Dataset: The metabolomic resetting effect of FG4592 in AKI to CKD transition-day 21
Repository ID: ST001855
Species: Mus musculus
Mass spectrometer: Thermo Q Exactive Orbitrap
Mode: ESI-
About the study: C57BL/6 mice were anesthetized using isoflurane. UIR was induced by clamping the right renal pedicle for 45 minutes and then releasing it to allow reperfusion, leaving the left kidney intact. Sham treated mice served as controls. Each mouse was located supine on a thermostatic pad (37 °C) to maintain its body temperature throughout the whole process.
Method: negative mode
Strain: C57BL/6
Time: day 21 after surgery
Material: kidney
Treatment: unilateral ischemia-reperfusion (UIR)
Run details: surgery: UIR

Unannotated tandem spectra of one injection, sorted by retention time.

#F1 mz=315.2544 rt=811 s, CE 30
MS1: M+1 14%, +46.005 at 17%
315.2545; 100 | 313.2395; 2 | 297.2431; 6 | 226.7867; 1 | 172.9583; 1 | 169.8266; 1 |
154.9463; 8 | 105.0753; 1 | 69.0045; 1 | 60.9292; 1

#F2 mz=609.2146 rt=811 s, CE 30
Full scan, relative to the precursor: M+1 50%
501.1774; 28 | 281.2465; 20 | 252.9223; 14 | 236.9260; 100 | 235.9186; 30 | 196.8939; 67 |
180.9001; 26 | 179.8911; 53 | 172.9537; 32 | 171.0056; 15 | 152.9947; 84 | 116.9268; 16 |
115.9190; 36 | 112.9841; 15 | 87.0434; 15 | 84.9493; 12 | 82.9524; 36 | 78.9571; 51

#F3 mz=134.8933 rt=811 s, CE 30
134.8934; 100 | 99.9242; 1 | 92.0237; 1

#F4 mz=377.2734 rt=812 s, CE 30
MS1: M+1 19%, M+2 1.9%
364.0656; 88 | 207.9685; 100 | 96.9768; 95 | 56.9216; 76

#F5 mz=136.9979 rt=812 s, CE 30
109.0029; 100 | 99.9241; 20 | 93.0440; 14 | 93.0330; 75 | 65.9966; 14

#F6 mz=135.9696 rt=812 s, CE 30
135.9697; 100 | 109.9401; 3 | 109.0030; 46 | 107.0495; 3 | 99.9242; 27 | 93.0330; 35 |
92.0489; 3 | 92.0239; 32 | 80.9637; 9 | 65.9966; 5

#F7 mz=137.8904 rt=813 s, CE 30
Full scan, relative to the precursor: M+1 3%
137.8904; 100 | 109.0028; 31 | 99.9244; 9 | 94.0281; 2 | 93.0331; 19 | 65.9968; 4

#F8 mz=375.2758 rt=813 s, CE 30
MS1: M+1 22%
129.9605; 96 | 102.9023; 100

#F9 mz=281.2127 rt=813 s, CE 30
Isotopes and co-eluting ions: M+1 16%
281.2137; 56 | 264.2053; 8 | 263.2021; 72 | 182.1260; 6 | 181.1225; 100 | 59.0123; 5

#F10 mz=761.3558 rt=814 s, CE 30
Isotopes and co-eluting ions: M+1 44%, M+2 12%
641.3126; 22 | 583.3008; 33 | 568.2803; 6 | 567.2774; 52 | 391.2282; 6 | 339.1621; 16 |
301.1459; 17 | 283.2653; 22 | 283.1344; 100 | 281.2495; 28 | 269.0333; 6 | 256.2368; 7 |
255.2331; 58 | 227.1077; 100 | 152.9945; 43 | 96.9679; 7 | 78.9571; 25 | 61.9864; 7

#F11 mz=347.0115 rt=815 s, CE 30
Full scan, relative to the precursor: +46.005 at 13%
347.0116; 100 | 340.6518; 2 | 334.9745; 7 | 329.0020; 22 | 214.9141; 32 | 153.9190; 2 |
135.0783; 2 | 118.8358; 1 | 66.0008; 1

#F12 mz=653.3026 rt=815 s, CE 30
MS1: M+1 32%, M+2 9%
653.3030; 100 | 503.0572; 3 | 448.1377; 2 | 447.1350; 15 | 389.9689; 3 | 388.9678; 15 |
286.1305; 2 | 285.1266; 27 | 78.9574; 48

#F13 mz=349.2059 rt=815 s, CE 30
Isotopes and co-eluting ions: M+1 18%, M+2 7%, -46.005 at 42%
349.2062; 100 | 317.1790; 9 | 225.2215; 2 | 79.9558; 38

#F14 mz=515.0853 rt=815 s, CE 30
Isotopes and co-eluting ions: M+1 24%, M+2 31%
469.2119; 9 | 461.0997; 18 | 383.1205; 18 | 348.0113; 14 | 347.0116; 100 | 112.9842; 69 |
68.9942; 18

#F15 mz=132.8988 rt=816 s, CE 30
132.8989; 100 | 116.9194; 9 | 115.9193; 90 | 107.0348; 6 | 90.0082; 10

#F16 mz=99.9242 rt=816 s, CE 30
99.9243; 100 | 73.0279; 4 | 71.0122; 3 | 59.0122; 3 | 57.0331; 5

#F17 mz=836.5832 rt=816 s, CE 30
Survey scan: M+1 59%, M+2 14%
467.3337; 7 | 466.3309; 52 | 448.3209; 18 | 377.2469; 8 | 329.2480; 5 | 328.2365; 10 |
327.2334; 100 | 303.2337; 5 | 284.2430; 7 | 283.2661; 15 | 283.2436; 65 | 255.2344; 6 |
249.1865; 4 | 229.1959; 15 | 152.9946; 14 | 78.9575; 10 | 59.0123; 7

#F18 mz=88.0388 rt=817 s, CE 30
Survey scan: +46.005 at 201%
88.0388; 100 | 71.0119; 2 | 59.0123; 4

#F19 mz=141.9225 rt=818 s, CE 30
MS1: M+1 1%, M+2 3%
141.9225; 13 | 109.9325; 12 | 100.9244; 8 | 99.9243; 100

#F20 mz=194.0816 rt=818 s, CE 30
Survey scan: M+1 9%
194.0816; 100 | 179.0293; 1 | 178.0260; 2 | 176.8943; 2 | 149.0596; 1 | 148.0602; 1 |
136.9979; 1 | 134.0358; 2 | 130.9907; 1 | 125.9271; 1 | 108.0442; 1

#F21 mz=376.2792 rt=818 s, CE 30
364.6790; 74 | 359.1549; 77 | 315.2506; 59 | 291.0920; 100 | 245.7293; 65 | 144.0353; 62

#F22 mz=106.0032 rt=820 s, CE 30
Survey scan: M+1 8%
75.0069; 34 | 72.9912; 100 | 65.0125; 25 | 59.0121; 33

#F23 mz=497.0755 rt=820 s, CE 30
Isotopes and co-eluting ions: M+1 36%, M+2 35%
461.0989; 83 | 348.8286; 44 | 274.8830; 75 | 269.2500; 100 | 152.9950; 79 | 61.9866; 58 |
51.0665; 32

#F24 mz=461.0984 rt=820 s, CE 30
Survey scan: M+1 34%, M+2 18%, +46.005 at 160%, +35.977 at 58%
461.0985; 100 | 449.0607; 3 | 443.0869; 12 | 431.0494; 4 | 348.0110; 3 | 347.0121; 29 |
330.0020; 3 | 329.0012; 44 | 310.9914; 9 | 279.2327; 12 | 196.0370; 6 | 152.9942; 2 |
61.9865; 7

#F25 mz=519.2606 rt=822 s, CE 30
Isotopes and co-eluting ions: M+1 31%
440.9358; 7 | 383.1231; 23 | 342.0767; 12 | 341.0742; 81 | 259.9801; 7 | 161.0481; 6 |
130.0957; 6 | 124.8891; 8 | 116.9272; 100 | 66.0151; 6

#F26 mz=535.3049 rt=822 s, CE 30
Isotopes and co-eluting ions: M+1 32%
308.2682; 16 | 307.2649; 100 | 152.9953; 20

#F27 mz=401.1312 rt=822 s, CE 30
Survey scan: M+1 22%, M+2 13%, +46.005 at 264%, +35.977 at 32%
287.0448; 4 | 270.0349; 10 | 269.0343; 100 | 251.0232; 9

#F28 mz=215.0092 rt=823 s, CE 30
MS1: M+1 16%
215.0094; 100 | 133.1635; 1 | 59.0120; 1

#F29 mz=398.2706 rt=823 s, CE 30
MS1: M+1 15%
267.0562; 14 | 88.0388; 100

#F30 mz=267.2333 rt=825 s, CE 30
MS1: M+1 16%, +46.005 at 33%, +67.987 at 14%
267.2334; 100 | 223.2059; 2 | 141.1034; 1 | 73.9907; 1 | 73.0276; 1 | 64.9801; 1
